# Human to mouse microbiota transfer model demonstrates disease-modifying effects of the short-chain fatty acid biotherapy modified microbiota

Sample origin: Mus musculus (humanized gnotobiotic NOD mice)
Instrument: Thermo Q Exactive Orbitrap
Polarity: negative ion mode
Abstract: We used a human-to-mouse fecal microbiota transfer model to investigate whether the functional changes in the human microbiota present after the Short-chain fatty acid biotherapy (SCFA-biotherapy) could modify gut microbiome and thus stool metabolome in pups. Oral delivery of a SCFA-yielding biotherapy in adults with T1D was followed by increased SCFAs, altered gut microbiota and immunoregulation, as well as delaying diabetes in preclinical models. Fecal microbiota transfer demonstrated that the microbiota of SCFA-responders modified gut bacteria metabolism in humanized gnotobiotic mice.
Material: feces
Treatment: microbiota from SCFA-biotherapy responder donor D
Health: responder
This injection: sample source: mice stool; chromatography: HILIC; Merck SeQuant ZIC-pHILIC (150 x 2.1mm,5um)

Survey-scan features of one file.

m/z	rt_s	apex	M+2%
121.5600	567	3.2e5	-
473.2390	567	2.6e5	-
270.1455	567	2.6e5	-
307.0824	568	1.6e6	-
399.5842	568	5.8e5	-
195.5695	568	4.4e5	-
313.1156	568	3.0e5	-
458.2983	568	2.8e5	-
418.1088	568	2.7e5	-
267.0474	569	7.6e5	-
225.0405	569	4.6e5	-
402.2000	569	4.2e5	-
163.0401	569	2.9e5	-
126.0196	570	1.5e6	-
242.0671	570	6.3e5	-
240.0281	570	5.5e5	-
290.1253	570	3.4e5	-
499.1658	570	3.1e5	-
306.1012	571	9.6e5	-
123.0452	571	5.4e5	-
135.0451	571	4.3e5	-
263.6302	571	3.4e5	-
528.2671	571	3.1e5	-
183.0661	572	1.9e6	-
246.0983	572	1.4e6	-
208.0285	572	1.2e6	-
262.1115	572	8.0e5	-
187.0249	572	8.0e5	-
301.1399	572	5.5e5	-
428.5879	572	4.2e5	-
151.0400	572	3.9e5	-
407.1129	572	2.7e5	-
164.0579	573	1.9e6	-
176.0564	573	1.1e6	-
323.1367	573	9.5e5	-
112.0515	573	4.5e5	-
404.1737	573	3.2e5	-
186.0408	573	3.1e5	-
246.1430	573	2.9e5	-
255.0874	574	1.7e6	-
133.0506	574	1.7e6	-
162.0231	574	7.7e5	-
334.1045	574	3.5e5	-
357.1433	574	3.3e5	-
107.0501	574	3.0e5	-
392.1457	575	6.9e5	-
186.0491	575	4.5e5	-
198.0235	575	4.1e5	-
307.1298	575	3.0e5	-
413.0803	576	2.6e6	-
278.0702	576	1.5e6	-
209.0548	576	5.3e5	-
125.0356	576	5.1e5	-
361.1516	576	3.9e5	-
350.1091	576	3.6e5	-
332.0944	576	2.8e5	-
185.0567	577	9.7e5	-
246.0617	577	8.4e5	-
178.0180	577	4.1e5	-
307.1030	577	3.5e5	-
450.1336	577	3.4e5	-
325.1405	577	3.2e5	-
390.1308	577	3.1e5	-
827.1675	578	1.0e6	-
234.0984	578	1.0e6	-
206.0128	578	4.8e5	-
100.0040	578	4.7e5	-
389.2226	578	2.7e5	-
175.0248	579	1.1e6	-
356.1467	579	1.0e6	-
110.9579	579	9.4e5	-
139.0512	579	6.6e5	-
273.0868	579	5.2e5	-
348.1855	579	3.6e5	-
290.1140	579	3.4e5	-
233.0125	579	3.0e5	-
449.1298	580	1.2e6	-
245.0669	580	7.8e5	-
315.1199	580	7.7e5	-
193.0722	580	4.6e5	-
336.1312	580	4.2e5	-
471.1136	580	2.8e5	-
385.2567	580	9.7e5	-
173.0647	580	3.2e5	-
231.1242	581	5.9e5	-
176.9863	581	5.7e5	-
284.0777	581	4.6e5	-
343.1323	581	4.4e5	-
191.0019	582	7.4e5	-
291.0724	582	3.9e5	-
659.3317	582	2.9e5	-
245.0936	583	1.2e6	-
254.0670	584	2.8e6	-
568.1383	584	1.0e6	-
220.0366	584	3.1e5	-
204.0320	584	2.7e5	-
391.2348	584	2.7e5	-
342.1671	585	6.0e5	-
376.1162	585	2.7e5	-
206.1034	585	2.6e5	-
